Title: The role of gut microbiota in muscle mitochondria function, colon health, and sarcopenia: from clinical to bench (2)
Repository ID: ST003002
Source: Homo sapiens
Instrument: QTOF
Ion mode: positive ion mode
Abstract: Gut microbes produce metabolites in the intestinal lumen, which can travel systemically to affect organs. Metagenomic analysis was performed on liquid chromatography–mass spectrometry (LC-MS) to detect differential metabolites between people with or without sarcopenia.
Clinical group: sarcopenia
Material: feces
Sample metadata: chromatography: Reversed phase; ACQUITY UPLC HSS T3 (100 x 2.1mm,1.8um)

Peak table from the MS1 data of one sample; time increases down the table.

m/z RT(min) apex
283.079 1.68 7.1e2
157.974 1.68 6.6e2
143.019 1.68 5.1e2
177.949 1.68 4.7e2
244.127 1.68 3.9e2
309.106 1.68 3.6e2
341.124 1.68 3.5e2
189.992 1.68 3.2e2
232.003 1.68 1.4e3
246.145 1.68 8.3e2
169.050 1.68 7.0e2
100.944 1.68 4.4e2
242.150 1.68 4.3e2
331.950 1.68 3.2e2
137.061 1.68 2.9e2
327.104 1.68 2.8e2
191.022 1.68 2.8e2
70.981 1.69 9.3e2
371.144 1.69 4.1e2
114.067 1.69 3.3e2
157.135 1.69 3.3e2
321.149 1.69 3.1e2
130.087 1.70 9.7e2
246.085 1.70 8.0e2
171.966 1.70 7.5e2
323.160 1.70 6.3e2
197.092 1.70 5.1e2
289.939 1.70 4.9e2
281.112 1.70 3.9e2
231.170 1.70 3.9e2
217.118 1.70 3.4e2
104.993 1.70 3.4e2
141.005 1.70 2.6e2
447.197 1.71 8.4e2
112.076 1.71 8.0e2
398.228 1.71 7.1e2
131.930 1.71 6.4e2
69.994 1.71 5.8e2
182.081 1.71 5.3e2
143.118 1.71 4.8e2
